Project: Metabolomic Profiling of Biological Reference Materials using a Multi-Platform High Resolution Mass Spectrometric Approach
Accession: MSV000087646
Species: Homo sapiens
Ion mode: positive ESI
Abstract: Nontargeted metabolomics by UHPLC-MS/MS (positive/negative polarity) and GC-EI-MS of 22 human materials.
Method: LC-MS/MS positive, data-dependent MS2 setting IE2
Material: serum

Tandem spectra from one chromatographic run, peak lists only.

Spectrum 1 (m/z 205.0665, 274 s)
strong (>30%): 90.9475 118.9425 136.9531 205.0681
medium (5-30%): 69.0335 108.9582 149.0236 162.9686 176.9844 186.9683

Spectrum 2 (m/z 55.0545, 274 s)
strong (>30%): 53.0389 55.0545
medium (5-30%): 53.0025
weak (<5%): 51.0232

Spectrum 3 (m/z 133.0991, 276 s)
strong (>30%): 87.0996
medium (5-30%): 70.0732 86.0963
weak (<5%): 69.0699 98.0471 105.0211

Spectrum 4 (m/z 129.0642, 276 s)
strong (>30%): 55.9347 101.0692
medium (5-30%): 70.9577 88.9683 129.0641
weak (<5%): 83.0683 84.0443 101.0252 106.9791 118.9672

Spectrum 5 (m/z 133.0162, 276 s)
strong (>30%): 87.0996 133.0162
medium (5-30%): 70.0732 86.0963
weak (<5%): 69.0699 98.0473 105.0213

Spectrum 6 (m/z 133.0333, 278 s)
strong (>30%): 87.0996
medium (5-30%): 70.0732 86.0963
weak (<5%): 69.0700 98.0473 105.0213

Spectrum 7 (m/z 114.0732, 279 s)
strong (>30%): 72.9370 90.9475
medium (5-30%): 72.0807 73.0467 91.0572 108.9581
weak (<5%): 68.0495 71.0320 86.0711 97.0113

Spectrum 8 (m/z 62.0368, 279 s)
strong (>30%): 62.0369
weak (<5%): 53.3160

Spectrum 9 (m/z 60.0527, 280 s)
strong (>30%): 60.0527
weak (<5%): 54.0058

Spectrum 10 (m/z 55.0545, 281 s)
strong (>30%): 53.0389 55.0545
medium (5-30%): 53.0025
weak (<5%): 51.0232

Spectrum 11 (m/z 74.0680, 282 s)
strong (>30%): 56.0578
medium (5-30%): 56.0498 57.0337 74.0679
weak (<5%): 54.0421 55.9346 59.0449 63.9895

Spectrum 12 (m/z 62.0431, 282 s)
strong (>30%): 62.0432
weak (<5%): 56.0763 59.5213

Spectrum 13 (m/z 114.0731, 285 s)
strong (>30%): 72.9370 90.9475
medium (5-30%): 91.0572 108.9581
weak (<5%): 68.0495 72.0807 73.0466 86.0710

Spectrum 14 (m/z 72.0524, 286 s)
strong (>30%): 55.0545 57.0575
medium (5-30%): 54.0422 72.0525
weak (<5%): 53.0389 56.0498

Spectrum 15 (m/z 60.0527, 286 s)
strong (>30%): 60.0527
weak (<5%): 54.0060

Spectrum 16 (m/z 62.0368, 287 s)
strong (>30%): 62.0368
weak (<5%): 60.1063

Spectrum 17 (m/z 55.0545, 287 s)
strong (>30%): 53.0389 55.0545
medium (5-30%): 53.0025
weak (<5%): 51.0233

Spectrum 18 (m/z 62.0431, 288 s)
strong (>30%): 62.0431
weak (<5%): 55.9547

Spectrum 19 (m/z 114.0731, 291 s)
strong (>30%): 72.9371 90.9475
medium (5-30%): 91.0572 108.9581
weak (<5%): 68.0496 72.0808 73.0468 86.0712

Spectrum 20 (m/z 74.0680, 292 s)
strong (>30%): 56.0578
medium (5-30%): 55.9346 57.0336 74.0679
weak (<5%): 54.0421 57.0449

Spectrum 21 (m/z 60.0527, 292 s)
strong (>30%): 60.0446 60.0527 60.0809
weak (<5%): 59.9304

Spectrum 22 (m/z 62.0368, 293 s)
strong (>30%): 62.0368
medium (5-30%): 59.5213
weak (<5%): 58.3778

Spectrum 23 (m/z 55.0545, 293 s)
strong (>30%): 53.0389 55.0545
medium (5-30%): 53.0025
weak (<5%): 51.0233

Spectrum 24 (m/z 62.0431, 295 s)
strong (>30%): 62.0432
weak (<5%): 51.5563 54.1469 57.3340 58.5966 59.5214

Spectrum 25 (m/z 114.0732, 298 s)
strong (>30%): 72.9370 90.9475
medium (5-30%): 91.0572 108.9581
weak (<5%): 68.0495 72.0807 73.0467 86.0712

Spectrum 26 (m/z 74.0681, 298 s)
strong (>30%): 56.0578
medium (5-30%): 55.9346 74.0680
weak (<5%): 54.0423 57.0338

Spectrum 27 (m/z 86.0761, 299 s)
strong (>30%): 53.0025 69.0699
medium (5-30%): 57.0575 68.0699

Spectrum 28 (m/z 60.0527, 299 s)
strong (>30%): 60.0446 60.0527 60.0809
weak (<5%): 59.9305

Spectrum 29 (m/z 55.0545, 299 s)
strong (>30%): 53.0389 55.0545
medium (5-30%): 53.0025
weak (<5%): 51.0232

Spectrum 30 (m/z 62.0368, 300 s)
strong (>30%): 62.0368
medium (5-30%): 51.8742 57.6707 60.4058
